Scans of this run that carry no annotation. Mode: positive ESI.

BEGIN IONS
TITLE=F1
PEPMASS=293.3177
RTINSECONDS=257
160.131 100
275.165 97
291.152 84
291.196 81
142.121 60
108.051 58
98.975 57
249.150 57
215.088 53
271.284 51
192.133 50
275.132 49
232.159 48
237.112 48
END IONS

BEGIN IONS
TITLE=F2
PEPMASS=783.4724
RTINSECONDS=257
340.135 100
781.431 98
381.137 89
554.181 89
608.702 89
759.272 89
399.189 86
450.081 86
327.120 82
365.197 82
425.248 82
449.208 82
167.065 81
191.078 81
END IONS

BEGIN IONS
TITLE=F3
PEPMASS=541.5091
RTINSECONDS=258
351.226 100
510.996 59
539.349 55
489.898 52
163.074 50
230.166 46
499.128 46
500.997 46
527.248 43
539.278 43
121.060 41
199.143 41
223.034 41
265.183 41
END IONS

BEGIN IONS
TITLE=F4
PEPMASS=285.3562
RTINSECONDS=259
252.230 100
254.115 70
158.029 59
170.792 52
275.135 52
265.241 50
139.108 48
265.144 47
125.098 44
167.078 44
115.072 40
241.057 38
269.034 30
101.060 29
END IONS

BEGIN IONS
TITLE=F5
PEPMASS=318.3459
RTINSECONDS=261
199.172 100
283.181 81
255.093 68
99.040 62
146.065 62
283.241 57
200.175 55
301.189 55
220.128 51
191.048 49
225.021 49
167.068 48
249.141 48
154.972 43
END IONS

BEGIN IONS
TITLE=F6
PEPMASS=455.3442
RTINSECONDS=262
239.125 100
240.129 23
149.094 10
419.935 9
203.191 8
262.108 7
310.701 7
173.078 7
357.083 7
249.091 7
137.023 7
182.042 7
374.666 7
407.654 7
END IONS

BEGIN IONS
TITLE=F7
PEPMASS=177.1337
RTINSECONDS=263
158.115 100
159.124 69
146.068 63
97.986 58
144.023 58
140.108 56
158.002 50
170.062 50
161.060 49
157.088 48
94.024 42
147.094 40
END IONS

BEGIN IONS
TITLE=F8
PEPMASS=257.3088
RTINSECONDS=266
236.103 100
244.094 96
153.024 93
196.976 93
229.159 89
245.115 89
175.995 81
103.077 76
174.986 76
235.025 74
255.146 74
117.091 65
220.223 63
255.103 48
END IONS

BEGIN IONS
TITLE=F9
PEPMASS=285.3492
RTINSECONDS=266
203.055 100
223.123 86
143.995 84
198.123 80
75.909 78
246.032 78
273.132 78
213.010 75
250.125 73
117.089 72
107.050 70
181.966 70
239.095 70
265.146 70
END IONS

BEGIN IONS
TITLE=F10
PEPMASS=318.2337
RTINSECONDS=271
315.667 100
316.162 91
299.183 85
201.008 77
223.186 74
263.120 74
307.145 74
129.085 69
167.802 63
115.049 58
237.123 57
257.065 57
301.162 57
316.247 54
END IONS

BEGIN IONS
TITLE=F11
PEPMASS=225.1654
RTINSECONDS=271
207.030 100
223.210 64
223.059 63
145.957 54
113.110 49
193.094 49
211.130 47
182.959 44
187.157 44
201.126 44
80.881 42
166.981 39
181.120 38
185.091 36
END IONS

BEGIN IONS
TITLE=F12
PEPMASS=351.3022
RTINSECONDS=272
349.207 100
205.085 93
221.060 88
142.077 84
140.014 80
240.095 80
151.103 79
183.042 79
247.089 77
349.185 77
149.856 75
263.150 71
293.175 64
166.092 62
END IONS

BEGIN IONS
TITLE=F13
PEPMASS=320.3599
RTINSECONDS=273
279.245 100
302.272 48
303.138 48
189.120 47
261.121 47
179.178 46
181.157 46
210.137 46
279.162 44
267.012 42
299.153 41
165.096 39
284.003 39
318.279 38
END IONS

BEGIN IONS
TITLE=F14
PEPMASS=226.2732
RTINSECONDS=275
133.042 100
126.051 84
184.124 84
193.095 82
182.959 81
99.045 76
127.107 71
125.099 69
129.925 69
201.098 69
219.033 69
211.119 65
129.062 32
209.149 15
END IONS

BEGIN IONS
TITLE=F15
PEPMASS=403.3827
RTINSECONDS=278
226.214 100
270.244 58
129.984 32
375.188 31
383.232 31
114.880 30
283.102 30
303.089 29
256.145 25
257.123 24
306.128 24
300.166 24
332.118 23
333.207 23
END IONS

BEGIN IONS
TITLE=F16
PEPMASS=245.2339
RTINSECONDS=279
227.160 100
114.127 46
224.151 46
228.167 36
142.120 33
173.133 31
209.149 28
215.110 27
161.132 27
151.038 25
176.839 25
153.091 19
227.191 14
95.079 13
END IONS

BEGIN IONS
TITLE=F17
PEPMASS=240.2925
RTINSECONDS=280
220.981 100
163.973 96
86.047 84
163.080 84
192.037 84
112.982 74
207.113 67
164.078 65
210.221 63
183.166 61
195.132 61
116.933 58
180.155 49
135.078 25
END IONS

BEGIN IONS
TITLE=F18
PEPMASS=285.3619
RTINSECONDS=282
240.232 100
187.166 25
201.762 23
214.090 22
179.178 22
247.246 21
178.093 20
205.199 19
241.235 19
157.128 15
213.092 13
END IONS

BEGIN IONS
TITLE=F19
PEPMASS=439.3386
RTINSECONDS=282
437.255 100
380.728 96
400.102 77
211.102 75
236.098 74
373.157 68
403.280 68
234.173 66
385.231 65
149.100 61
275.130 60
437.217 58
165.127 53
182.957 52
END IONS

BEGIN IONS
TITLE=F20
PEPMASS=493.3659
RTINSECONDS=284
491.266 100
113.102 38
295.044 37
446.187 35
360.163 33
109.065 32
419.207 31
260.138 31
145.069 29
400.170 27
119.088 26
458.264 26
229.157 26
289.181 26
END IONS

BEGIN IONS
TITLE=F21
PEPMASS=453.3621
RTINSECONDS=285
451.265 100
450.544 30
125.094 28
253.150 28
272.174 26
277.223 26
338.180 25
341.143 25
227.038 24
303.197 24
393.230 24
192.109 23
450.278 23
141.024 22
END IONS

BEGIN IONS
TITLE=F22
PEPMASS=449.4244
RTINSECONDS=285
269.247 100
143.092 87
388.737 85
418.104 84
447.269 81
238.126 76
447.235 76
251.242 73
411.074 69
144.093 68
167.068 68
227.122 68
447.327 68
321.000 66
END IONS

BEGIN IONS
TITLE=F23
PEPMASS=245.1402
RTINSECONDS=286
165.992 100
115.036 83
225.189 71
229.139 71
193.090 65
194.069 57
119.083 54
226.894 51
227.083 51
145.122 48
163.144 46
230.110 46
242.798 44
174.839 43
END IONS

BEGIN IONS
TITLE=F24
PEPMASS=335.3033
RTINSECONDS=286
106.001 100
243.086 100
302.888 100
103.057 89
267.106 89
314.156 88
333.200 84
333.225 82
137.061 79
317.253 79
131.027 77
165.081 77
253.141 71
317.168 70
END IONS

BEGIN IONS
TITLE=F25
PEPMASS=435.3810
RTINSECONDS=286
433.258 100
417.268 74
433.300 60
399.277 52
222.204 48
322.221 45
248.091 44
227.128 42
343.256 42
243.136 40
409.144 39
155.109 38
339.176 37
208.065 36
END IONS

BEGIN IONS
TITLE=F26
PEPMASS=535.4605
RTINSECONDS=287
533.312 100
519.331 72
533.273 67
219.102 52
291.160 51
96.872 49
461.246 46
105.032 39
342.103 39
209.160 38
520.339 37
273.147 36
320.975 36
333.138 36
END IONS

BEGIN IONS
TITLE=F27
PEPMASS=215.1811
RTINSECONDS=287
174.985 100
187.231 73
206.115 72
106.060 66
196.096 65
213.134 43
195.172 42
195.990 39
79.022 36
184.113 10
END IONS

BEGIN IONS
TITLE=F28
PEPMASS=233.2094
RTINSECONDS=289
216.165 100
231.252 90
138.886 85
139.114 80
167.161 76
215.069 73
231.098 73
105.034 64
144.000 64
153.017 63
191.106 63
217.117 58
173.951 51
197.105 49
END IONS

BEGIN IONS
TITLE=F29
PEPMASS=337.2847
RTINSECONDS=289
335.217 100
335.180 83
262.118 38
161.129 30
290.122 30
130.084 27
236.116 27
221.111 26
295.126 24
317.279 24
105.935 23
209.071 23
288.342 23
317.204 22
END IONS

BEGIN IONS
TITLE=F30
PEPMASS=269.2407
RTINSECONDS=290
223.128 100
267.160 92
109.096 79
132.964 43
221.108 38
134.956 38
173.094 37
222.112 36
108.886 35
155.102 35
167.014 33
253.179 33
224.127 32
249.148 32
END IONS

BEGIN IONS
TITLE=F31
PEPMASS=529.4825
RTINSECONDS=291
288.995 100
502.225 93
526.517 91
334.163 89
377.152 89
320.191 88
464.229 88
468.230 88
351.053 86
436.198 86
475.374 86
316.280 84
492.370 84
527.342 84
END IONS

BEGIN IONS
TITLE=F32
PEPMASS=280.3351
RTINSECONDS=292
278.249 100
248.229 91
141.823 88
136.073 87
138.085 79
250.254 74
167.112 71
100.987 63
278.180 63
242.289 59
252.267 59
161.132 56
124.101 53
121.059 51
END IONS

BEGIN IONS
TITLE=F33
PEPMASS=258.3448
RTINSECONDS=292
235.172 100
201.084 94
213.153 94
239.063 87
231.022 83
131.000 78
155.107 78
256.268 74
255.231 72
256.766 69
214.113 67
220.103 57
85.921 54
95.079 52
END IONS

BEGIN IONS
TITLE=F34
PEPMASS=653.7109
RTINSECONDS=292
338.266 100
339.270 15
340.266 13
617.515 10
161.056 9
75.045 8
263.951 8
326.880 7
330.853 7
177.059 7
245.066 7
315.933 7
572.146 7
316.283 6
END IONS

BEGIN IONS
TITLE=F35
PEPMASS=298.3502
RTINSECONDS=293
280.263 100
281.267 32
114.961 20
257.261 16
272.052 15
240.123 15
141.092 15
100.109 14
243.117 14
278.251 13
240.089 12
263.266 12
279.194 12
240.235 12
END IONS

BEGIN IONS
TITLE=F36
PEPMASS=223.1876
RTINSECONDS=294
111.119 100
110.102 93
194.066 93
211.957 85
206.123 79
194.005 78
205.122 76
194.091 74
124.989 72
141.954 72
191.001 57
180.951 43
164.956 24
END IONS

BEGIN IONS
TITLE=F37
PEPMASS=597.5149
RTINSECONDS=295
183.061 100
565.587 99
595.342 88
307.190 85
537.328 85
280.163 81
385.221 79
90.978 75
179.040 73
241.927 73
319.191 72
537.196 67
458.259 66
193.161 64
END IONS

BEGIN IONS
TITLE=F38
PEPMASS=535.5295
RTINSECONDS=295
387.239 100
345.219 91
347.174 82
294.179 78
410.235 78
151.113 71
373.220 69
159.122 68
521.578 68
533.392 68
172.048 66
233.150 66
533.307 66
219.112 65
END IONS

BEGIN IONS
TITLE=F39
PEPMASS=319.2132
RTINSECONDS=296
281.267 100
300.286 97
317.287 70
131.050 52
126.145 49
179.144 44
265.259 44
95.046 43
171.133 43
241.172 42
317.168 39
207.059 39
222.073 39
275.123 39
END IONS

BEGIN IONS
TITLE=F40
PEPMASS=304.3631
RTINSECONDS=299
302.193 100
246.105 93
159.112 91
193.086 89
245.004 85
295.205 81
165.091 80
222.050 78
286.238 78
206.770 72
150.991 61
215.060 57
264.987 56
129.841 54
END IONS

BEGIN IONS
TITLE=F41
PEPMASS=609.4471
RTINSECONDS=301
277.139 100
606.393 45
360.057 42
435.390 41
359.220 40
417.209 40
209.067 38
329.187 37
395.150 35
135.002 34
260.137 34
334.301 34
591.431 33
607.330 33
END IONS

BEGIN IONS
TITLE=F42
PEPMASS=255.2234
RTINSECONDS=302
209.118 100
227.127 39
210.122 24
145.101 19
155.082 16
93.074 15
122.064 15
191.180 15
228.128 15
106.898 14
118.084 14
192.109 14
206.853 13
187.019 13
END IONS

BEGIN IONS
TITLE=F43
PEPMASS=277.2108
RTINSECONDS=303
277.211 100
186.067 96
121.105 91
139.158 91
94.947 85
259.137 83
163.971 81
251.084 81
275.106 81
137.096 79
149.151 79
225.090 74
275.232 68
261.977 66
END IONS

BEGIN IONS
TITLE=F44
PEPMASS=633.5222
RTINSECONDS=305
569.330 100
445.243 77
261.117 59
631.347 57
413.191 56
598.323 54
347.141 53
365.108 53
428.930 52
107.046 51
111.082 51
595.328 51
538.026 49
551.323 49
END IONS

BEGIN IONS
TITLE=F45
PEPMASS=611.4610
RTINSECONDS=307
591.357 100
193.089 93
167.073 89
331.313 87
125.094 85
298.282 85
333.900 85
373.178 85
164.162 83
389.223 83
582.348 83
609.284 83
145.050 81
253.017 81
END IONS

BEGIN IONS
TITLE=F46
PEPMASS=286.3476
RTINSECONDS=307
268.261 100
269.263 57
225.054 44
123.117 38
284.157 36
207.202 35
226.127 33
168.135 31
193.997 30
195.174 30
246.082 29
249.182 29
268.196 28
104.997 28
END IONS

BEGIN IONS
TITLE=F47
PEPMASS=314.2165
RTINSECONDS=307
227.055 100
254.248 97
222.839 73
277.216 59
153.022 58
277.051 58
121.067 57
125.096 50
278.111 50
299.277 50
314.216 50
291.021 49
305.133 46
312.292 46
END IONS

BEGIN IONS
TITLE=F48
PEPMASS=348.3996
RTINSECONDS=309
330.298 100
289.155 54
295.191 54
143.089 50
335.054 49
229.018 45
237.000 40
226.109 39
258.071 36
187.187 32
329.230 32
346.307 32
236.275 32
290.085 32
END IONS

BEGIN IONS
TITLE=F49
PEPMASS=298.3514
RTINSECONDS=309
280.260 100
209.189 72
257.244 50
245.200 48
195.140 41
251.112 40
281.269 37
97.100 37
163.146 35
239.162 34
94.090 31
152.157 31
258.245 31
93.072 30
END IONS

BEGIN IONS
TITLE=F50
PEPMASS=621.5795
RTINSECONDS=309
90.892 100
565.261 98
187.037 89
229.138 86
135.092 80
147.075 77
439.174 77
363.395 75
390.240 75
414.206 74
307.156 71
518.950 69
586.341 69
413.227 68
END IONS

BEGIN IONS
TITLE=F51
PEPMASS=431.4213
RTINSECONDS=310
254.245 100
255.245 41
419.720 31
140.066 27
415.268 27
133.064 27
182.015 25
183.101 25
181.986 25
273.169 24
217.078 23
329.205 23
429.367 23
256.271 22
END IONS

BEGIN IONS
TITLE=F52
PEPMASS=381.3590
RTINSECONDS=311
379.219 100
263.237 53
237.089 48
352.657 47
236.091 46
268.777 41
163.016 40
229.075 40
229.126 40
379.242 40
305.178 39
269.132 38
340.125 38
345.367 38
END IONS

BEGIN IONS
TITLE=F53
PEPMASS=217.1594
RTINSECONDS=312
207.869 100
215.144 92
161.013 74
199.116 73
131.002 71
167.032 64
174.984 61
171.138 52
142.989 44
160.133 40
212.868 37
END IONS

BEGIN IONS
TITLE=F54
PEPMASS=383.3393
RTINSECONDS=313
381.262 100
345.774 21
119.081 17
375.172 17
257.020 17
383.338 17
283.014 16
151.022 15
183.104 15
381.733 15
210.953 14
135.080 13
135.113 13
145.105 13
END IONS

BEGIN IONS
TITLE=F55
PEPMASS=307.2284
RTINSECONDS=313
305.246 100
281.206 71
115.042 59
171.107 55
209.050 55
244.988 53
157.118 51
111.111 49
227.056 49
233.156 46
223.067 45
245.181 43
288.105 43
305.172 43
END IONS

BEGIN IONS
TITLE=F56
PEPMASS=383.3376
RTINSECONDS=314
381.264 100
373.140 25
333.101 24
381.325 21
175.031 20
208.045 20
211.214 20
296.937 20
119.051 19
363.247 19
121.094 19
241.970 18
365.207 18
345.197 17
END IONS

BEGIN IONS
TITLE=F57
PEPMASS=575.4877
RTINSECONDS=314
387.243 100
227.127 84
415.231 71
123.117 56
123.077 54
155.856 53
558.353 53
135.055 51
195.021 51
510.980 50
209.062 48
312.170 48
517.374 48
259.150 46
END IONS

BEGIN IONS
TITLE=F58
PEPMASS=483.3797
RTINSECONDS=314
413.210 100
349.871 95
136.932 93
273.150 90
409.236 90
198.112 86
469.284 86
171.100 81
195.110 81
109.063 79
157.083 78
408.495 78
462.306 78
141.085 76
END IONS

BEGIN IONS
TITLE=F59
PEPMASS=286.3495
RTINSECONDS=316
268.262 100
238.251 27
269.266 24
111.094 12
173.222 12
281.236 11
205.136 9
230.961 9
244.991 9
198.185 9
267.226 9
270.273 9
160.138 9
239.254 9
END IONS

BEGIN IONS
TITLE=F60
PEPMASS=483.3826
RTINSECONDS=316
432.754 100
330.661 97
339.157 97
468.310 97
481.271 97
190.954 91
135.023 84
310.200 82
283.158 77
279.237 75
427.275 75
158.075 74
253.108 72
447.313 72
END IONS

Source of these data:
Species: Homo sapiens
Mass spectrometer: maXis
Preparation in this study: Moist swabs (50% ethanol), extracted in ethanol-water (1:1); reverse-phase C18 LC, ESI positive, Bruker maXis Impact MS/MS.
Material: skin swab
Extract: ethanol-water (1:1)
Clinical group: healthy
Method: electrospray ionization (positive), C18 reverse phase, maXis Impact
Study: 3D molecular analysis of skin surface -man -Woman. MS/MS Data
